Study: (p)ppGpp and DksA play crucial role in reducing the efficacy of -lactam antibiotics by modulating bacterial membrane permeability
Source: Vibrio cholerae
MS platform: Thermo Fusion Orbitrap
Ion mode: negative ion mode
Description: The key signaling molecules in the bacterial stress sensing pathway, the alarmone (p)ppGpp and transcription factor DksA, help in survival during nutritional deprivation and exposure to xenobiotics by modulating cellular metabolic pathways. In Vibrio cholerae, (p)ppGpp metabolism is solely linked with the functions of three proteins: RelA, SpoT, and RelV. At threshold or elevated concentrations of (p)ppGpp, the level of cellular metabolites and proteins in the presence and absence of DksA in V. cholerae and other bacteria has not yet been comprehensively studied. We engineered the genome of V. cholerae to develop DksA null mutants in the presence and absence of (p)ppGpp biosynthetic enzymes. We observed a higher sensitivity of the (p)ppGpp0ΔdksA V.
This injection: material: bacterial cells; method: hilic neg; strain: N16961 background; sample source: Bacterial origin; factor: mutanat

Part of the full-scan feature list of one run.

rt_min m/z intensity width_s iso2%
7.05 476.8416 4.3e4 7 -
7.05 384.8670 3.4e4 9 -
7.05 286.8900 3.4e4 9 -
7.05 448.8467 2.9e4 9 -
7.05 342.2511 2.9e4 12 -
7.05 157.0112 2.7e4 7 -
7.05 688.7907 2.6e4 7 -
7.05 492.8368 2.4e4 9 -
7.05 576.8168 2.4e4 7 -
7.05 118.9306 2.2e4 16 -
7.05 526.8340 1.8e4 12 -
7.05 484.8418 1.8e4 9 -
7.05 380.8627 1.7e4 7 -
7.05 564.7899 1.7e4 11 -
7.05 546.8237 1.7e4 9 -
7.05 288.8875 1.5e4 11 -
7.05 478.8395 1.4e4 7 -
7.05 390.9008 1.4e4 30 -
7.05 282.8856 1.2e4 7 -
7.05 212.9573 1.0e4 7 -
7.05 528.8318 9.9e3 11 -
7.05 256.9473 9.6e3 7 -
7.05 157.0517 8.6e3 9 -
7.05 396.8765 8.6e3 7 -
7.05 610.7940 6.7e3 7 -
7.05 120.9276 6.5e3 28 -
7.05 576.7980 6.4e3 7 -
7.08 452.9016 5.8e4 7 -
7.08 672.7959 5.7e4 7 -
7.08 324.9138 4.4e4 5 -
7.08 396.8939 4.1e4 7 -
7.08 139.9755 3.5e4 7 -
7.08 482.8441 3.4e4 7 -
7.08 494.8709 3.3e4 7 -
7.08 426.8776 3.2e4 5 -
7.08 770.7729 3.2e4 5 -
7.08 242.9504 3.2e4 7 -
7.08 674.7941 3.1e4 7 -
7.08 330.8980 3.0e4 7 -
7.08 298.9169 3.0e4 7 -
7.08 606.8640 2.9e4 7 -
7.08 590.8136 2.8e4 9 -
7.08 650.8539 2.8e4 5 -
7.08 354.9247 2.7e4 7 -
7.08 644.8010 2.3e4 9 -
7.08 786.7673 2.1e4 7 -
7.08 386.8647 2.0e4 9 -
7.08 230.9235 1.8e4 7 -
7.08 624.8110 1.7e4 11 -
7.08 590.8500 1.7e4 7 -
7.08 662.7671 1.7e4 9 -
7.08 160.9930 1.7e4 9 -
7.08 226.9367 1.6e4 7 -
7.08 510.8844 1.5e4 7 -
7.08 143.9704 1.5e4 7 -
7.08 690.7886 1.4e4 7 -
7.08 772.7522 1.4e4 7 -
7.08 282.9031 1.4e4 7 -
7.08 726.7466 1.4e4 7 -
7.08 314.9307 1.3e4 7 -
7.08 314.8850 1.2e4 7 -
7.08 788.7660 1.1e4 7 -
7.08 674.7749 1.0e4 7 -
7.08 762.7418 9.0e3 7 -
7.08 494.8345 8.8e3 9 -
7.08 744.7743 8.3e3 9 -
7.08 316.8640 8.0e3 39 -
7.08 626.8093 7.0e3 9 -
7.11 156.4686 2.7e4 9 -
7.17 606.9991 4.4e4 9 -
7.17 428.9769 4.4e4 5 -
7.17 576.9521 4.3e4 7 -
7.17 658.9551 4.1e4 10 -
7.17 569.0040 3.0e4 9 -
7.17 651.0072 2.3e4 14 -
7.17 171.0275 1.5e4 30 -
7.20 348.9664 3.7e4 23 -
7.20 102.9566 3.2e4 23 -
7.20 402.9745 2.9e4 28 -
7.20 238.9682 2.4e4 19 -
7.20 860.9390 1.9e4 7 -
7.23 364.9610 5.3e4 26 -
7.23 545.9728 4.2e4 26 -
7.23 721.9599 3.9e4 23 -
7.23 550.9495 3.7e4 9 -
7.23 729.9755 3.6e4 21 -
7.23 140.9916 3.1e4 25 -
7.23 676.9642 2.8e4 7 -
7.23 84.9905 2.8e4 33 -
7.23 266.9632 2.6e4 17 -
7.23 157.1232 2.3e4 17 -
7.23 223.0601 2.2e4 28 -
7.23 594.9615 2.0e4 9 -
7.23 143.9912 1.7e4 7 -
7.25 194.9887 5.6e4 26 -
7.25 260.9760 4.9e4 16 -
7.25 632.9523 4.2e4 14 -
7.25 528.9671 4.1e4 25 -
7.25 166.9937 3.9e4 30 -
7.25 802.9534 3.8e4 14 -
7.25 200.9726 2.6e4 26 -
7.25 603.9733 1.6e4 9 -
7.28 661.9698 6.0e4 23 -
7.28 714.9549 4.3e4 25 -
7.28 796.9575 4.3e4 25 -
7.28 884.9570 4.2e4 19 -
7.28 967.9681 4.0e4 19 -
7.28 511.0267 3.3e4 21 -
7.28 682.9735 3.0e4 25 -
7.28 468.9464 2.9e4 9 -
7.28 643.9840 2.9e4 23 -
7.28 144.0242 2.8e4 19 -
7.28 600.9707 2.6e4 16 -
7.28 430.9690 2.6e4 25 -
7.28 141.0681 2.1e4 26 -
7.28 127.0186 2.1e4 12 -
7.28 104.9537 1.7e4 14 -
7.31 620.9683 5.6e4 23 -
7.31 140.9167 5.5e4 9 -
7.31 628.4780 5.4e4 23 -
7.31 647.9726 4.8e4 17 -
7.31 825.9763 4.8e4 23 -
7.31 837.9567 3.9e4 10 -
7.31 579.9666 3.2e4 16 -
7.31 141.0866 3.2e4 14 -
7.31 830.9491 3.0e4 23 -
7.31 994.9559 2.9e4 21 -
7.31 945.0111 2.9e4 18 -
7.31 948.9809 2.9e4 16 -
7.31 966.9605 2.5e4 23 -
7.31 751.9834 2.5e4 16 -
7.31 504.9713 2.5e4 9 -
7.31 847.9878 2.4e4 14 -
7.31 845.4668 2.3e4 21 -
7.31 610.9703 2.3e4 25 -
7.31 316.9842 2.2e4 16 -
7.31 919.9601 2.2e4 9 -
7.31 496.0098 2.0e4 12 -
7.31 568.4874 1.9e4 10 -
7.31 666.9427 1.9e4 19 -
7.31 763.4635 1.8e4 14 -
7.31 779.9607 1.8e4 9 -
7.34 937.0013 5.5e4 14 -
7.34 688.9737 4.3e4 14 -
7.34 303.6107 3.9e4 19 -
7.34 989.9812 2.5e4 12 -
7.34 305.0788 2.4e4 12 -
7.34 897.9470 2.3e4 7 -
7.34 211.0086 2.3e4 19 -
7.34 826.4788 2.3e4 16 -
7.37 305.0721 4.0e4 9 -
7.37 82.0031 3.4e4 28 -
7.37 304.9724 3.1e4 10 -
7.37 140.9138 3.0e4 19 -
7.37 445.9884 2.4e4 19 -
7.37 764.9770 2.3e4 16 -
7.37 638.0087 2.2e4 14 -
7.37 904.9868 1.9e4 17 -
7.40 866.9769 5.2e4 12 -
7.40 305.0892 5.1e4 23 -
7.40 446.9821 5.0e4 26 -
7.40 577.0097 4.9e4 25 -
7.40 728.0220 4.8e4 12 -
7.40 446.9639 4.1e4 21 -
7.40 855.4982 4.1e4 16 -
7.40 997.4925 3.9e4 14 -
7.40 732.4944 3.9e4 17 -
7.40 773.4957 3.8e4 14 -
7.40 387.1213 3.8e4 21 -
7.40 790.0344 3.8e4 12 -
7.40 679.0102 3.6e4 19 -
7.40 872.0378 3.6e4 17 -
7.40 912.9522 3.5e4 25 -
7.40 609.4899 3.2e4 16 -
7.40 676.9934 2.7e4 21 -
7.40 414.0066 2.6e4 25 -
7.40 332.0033 2.4e4 25 -
7.40 628.9662 2.4e4 17 -
7.40 617.2252 2.3e4 30 -
7.40 748.9453 2.2e4 16 -
7.40 127.0190 1.9e4 16 -
7.40 546.9626 1.9e4 16 -
7.40 692.9913 1.8e4 11 -
7.40 527.9910 1.8e4 12 -
7.43 669.4796 5.8e4 23 -
7.43 673.0284 5.5e4 23 -
7.43 878.9611 5.2e4 21 -
7.43 567.9857 5.1e4 14 -
7.43 907.9798 4.9e4 16 -
7.43 756.0408 4.5e4 12 -
7.43 956.4915 4.3e4 19 -
7.43 553.0119 4.3e4 23 -
7.43 691.4924 4.1e4 14 -
7.43 610.9884 3.8e4 23 -
7.43 960.9640 3.6e4 19 -
7.43 595.4921 3.4e4 19 -
7.43 385.0083 3.4e4 17 -
7.43 896.5011 3.2e4 14 -
7.43 804.4650 3.1e4 19 -
7.43 884.5204 3.0e4 12 -
7.43 141.0690 2.9e4 18 -
7.43 140.9475 2.8e4 16 -
7.43 141.1203 2.5e4 11 -
7.43 141.0623 2.4e4 14 -
7.43 222.1370 2.3e4 26 -
7.43 921.0503 2.2e4 12 -
7.43 683.9820 2.2e4 14 -
7.43 938.9483 2.1e4 12 -
7.43 703.4722 1.9e4 14 -
7.43 594.9762 1.9e4 19 -
7.43 126.9834 1.6e4 12 -
7.46 575.4955 5.9e4 19 -
7.46 915.4888 5.1e4 18 -
7.46 925.0195 5.1e4 11 -
7.46 141.1166 5.0e4 25 -
7.46 141.0545 4.9e4 11 -
7.46 225.1109 4.2e4 28 -
7.46 140.9650 4.1e4 16 -
7.46 306.4458 4.0e4 21 -
7.46 140.9778 3.7e4 11 -
7.46 954.0406 3.7e4 17 -
7.46 265.0169 3.6e4 25 -
7.46 304.9557 3.5e4 26 -
7.46 389.0602 3.2e4 19 -
7.46 691.2088 3.1e4 21 -
7.46 767.9790 3.0e4 19 -
7.46 141.1064 2.9e4 25 -
7.46 182.0128 2.9e4 30 -
7.46 222.9779 2.7e4 26 -
7.46 386.9298 2.7e4 21 -
7.46 785.4757 2.4e4 16 -
7.46 85.5932 1.9e4 18 -
7.46 140.9336 1.8e4 16 -
7.46 370.0114 1.8e4 12 -
7.46 206.0047 1.5e4 12 -
7.49 293.0120 5.9e4 25 -
7.49 364.9791 5.9e4 26 -
7.49 457.0184 5.8e4 25 -
7.49 996.9904 5.5e4 16 -
7.49 897.5317 4.9e4 23 -
7.49 966.0218 4.7e4 9 -
7.49 961.5499 4.7e4 14 -
7.49 807.9911 4.0e4 21 -
7.49 650.4909 3.7e4 21 -
7.49 831.0360 3.7e4 18 -
7.49 843.5179 3.4e4 11 -
7.49 222.9801 3.3e4 21 -
7.49 802.5163 3.3e4 18 -
7.49 814.4974 3.2e4 18 -
7.49 140.9735 2.7e4 26 -
7.49 141.0563 2.7e4 26 -
7.49 925.5215 2.7e4 16 -
7.49 141.1193 2.7e4 28 -
7.49 140.9762 2.2e4 26 -
7.49 577.5663 2.1e4 19 -
7.49 140.9793 1.6e4 14 -
7.52 833.4858 5.8e4 18 -
7.52 985.5121 5.8e4 14 -
7.52 895.0199 5.3e4 7 -
7.52 874.4875 5.2e4 18 -
7.52 140.9182 5.1e4 30 -
7.52 686.5195 4.9e4 16 -
7.52 978.0020 4.6e4 18 -
7.52 528.9850 4.5e4 14 -
7.52 942.9994 3.8e4 21 -
7.52 554.4904 2.8e4 23 -
7.52 770.9775 2.5e4 23 -
7.52 359.9982 1.9e4 25 -
7.55 787.9891 5.8e4 16 -
7.55 716.9975 5.4e4 9 -
7.55 140.9465 3.9e4 25 -
7.55 606.9991 3.4e4 5 -
7.55 977.0229 3.3e4 7 -
7.55 141.0408 3.0e4 21 -
7.55 799.9691 2.9e4 9 -
7.55 799.0004 2.6e4 25 -
7.55 658.9770 1.9e4 23 -
7.58 630.9604 4.1e4 5 -
7.58 320.9712 3.9e4 35 -
7.58 289.0497 3.8e4 5 -
7.58 712.9636 3.5e4 5 -
7.58 576.9520 3.3e4 5 -
7.58 598.9555 2.7e4 16 -
7.58 386.9434 1.8e4 33 -
7.61 368.9770 4.8e4 9 -
7.61 125.0431 4.6e4 11 -
7.61 286.9739 3.4e4 7 -
7.61 548.9573 2.2e4 9 -
7.61 314.9690 2.2e4 19 -
7.64 344.9584 5.7e4 16 -
7.64 204.9707 3.3e4 9 -
7.64 302.9479 2.2e4 21 -
7.64 100.9855 1.9e4 18 -
7.64 466.9540 1.8e4 14 -
7.64 222.9368 1.5e4 16 -
7.64 304.9401 1.3e4 14 -
7.64 614.9291 1.1e4 9 -
7.66 524.9385 1.7e4 30 -
7.66 74.9617 1.4e4 27 -
7.66 566.9230 1.3e4 16 -
7.66 144.9754 1.0e4 19 -
7.66 630.9034 9.4e3 18 -
7.66 299.0063 8.8e3 19 -
7.66 712.9059 7.4e3 9 -
7.66 450.9228 7.4e3 12 -
7.66 404.9143 5.4e3 30 -
7.69 118.9516 1.4e4 39 -
7.69 484.9199 1.2e4 23 -
7.69 418.9485 1.1e4 21 -
7.69 132.8677 9.7e3 108 -
7.69 248.9396 7.8e3 19 -
7.69 356.1036 7.2e3 23 -
7.69 500.9516 5.2e3 18 -
7.69 688.8619 5.0e3 16 -
7.72 220.9446 2.5e4 28 -
7.72 582.8972 1.3e4 18 -
7.72 564.9311 9.8e3 23 -
7.72 146.9659 6.7e3 41 -
7.72 542.8809 6.3e3 19 -
7.72 286.9166 5.8e3 23 -
7.72 462.9383 5.7e3 27 -
7.75 320.9140 1.6e4 30 -
7.75 336.9454 1.5e4 42 -
7.75 500.8938 1.3e4 35 -
7.75 402.9170 1.3e4 27 -
7.75 119.9468 9.7e3 83 -
7.75 368.9195 8.7e3 16 -
7.75 548.8998 8.4e3 14 -
7.75 332.0592 8.2e3 27 -
7.75 322.9112 8.2e3 37 -
7.75 299.1016 6.9e3 37 -
7.75 646.7938 6.7e3 35 -
7.75 584.8948 5.2e3 18 -
7.75 136.0403 5.0e3 28 -
7.75 169.0869 4.9e3 19 -
7.75 720.8932 4.9e3 27 -
7.78 134.0471 5.6e4 76 -
7.78 94.9249 2.7e4 136 -
7.78 259.0226 1.4e4 67 -
7.78 482.9280 1.1e4 32 -
7.78 435.2697 9.1e3 76 -
7.78 466.8967 8.4e3 18 -
7.78 540.8868 7.2e3 27 -
7.78 664.9006 7.0e3 21 -
7.78 606.8590 6.9e3 25 -
7.78 384.8936 6.8e3 48 -
7.78 278.9034 5.9e3 50 -
7.78 143.9154 5.5e3 115 -
7.81 442.9355 1.7e4 39 -
7.81 318.9218 1.7e4 60 -
7.81 400.9249 1.2e4 35 -
7.81 598.8715 1.0e4 48 -
7.81 458.8836 8.8e3 32 -
7.81 240.9079 8.6e3 32 -
7.81 229.0120 8.2e3 39 -
7.81 442.9094 8.2e3 16 -
7.81 360.9066 7.4e3 21 -
7.81 221.0667 6.6e3 35 -
7.81 420.8885 6.1e3 46 -
7.81 622.8326 5.9e3 34 -
7.81 622.8897 5.7e3 14 -
7.81 646.8769 5.4e3 18 -
7.81 564.8740 5.3e3 39 -
7.84 178.0734 7.7e3 7 -
7.84 380.9350 6.9e3 37 -
7.87 134.0175 5.9e3 67 -
7.87 482.8706 5.7e3 25 -
7.87 143.0234 5.2e3 11 -
7.87 454.8677 5.1e3 44 -
7.87 478.8470 5.0e3 28 -
7.90 434.2663 3.3e4 261 -
7.90 556.8606 7.0e3 34 -
7.90 600.8687 6.3e3 25 -
7.90 720.8095 5.4e3 19 -
7.93 117.0192 2.1e4 221 -
7.93 254.9421 1.4e4 51 -
7.93 376.8805 1.0e4 39 -
7.96 134.8945 3.1e4 198 -
7.96 540.9125 1.1e4 51 -
7.96 274.8874 8.2e3 53 -
7.96 580.9051 6.4e3 46 -
7.96 312.9009 6.3e3 50 -
7.99 360.9324 2.7e4 58 -
7.99 418.8908 1.4e4 50 -
7.99 352.9192 1.4e4 76 -
7.99 434.9223 1.1e4 46 -
7.99 622.9158 9.8e3 34 -
7.99 372.8644 8.1e3 41 -
7.99 498.9021 6.7e3 64 -
7.99 638.8899 6.2e3 53 -
7.99 356.8905 5.5e3 43 -
7.99 638.8065 5.4e3 43 -
8.02 241.2174 1.0e4 250 -
8.02 338.8852 8.4e3 57 -
8.02 302.8905 7.6e3 53 -
8.02 87.0449 7.1e3 151 -
8.02 478.9122 7.0e3 44 -
8.02 574.8274 5.7e3 39 -
8.02 96.9219 5.3e3 122 -
8.02 256.9393 5.0e3 46 -
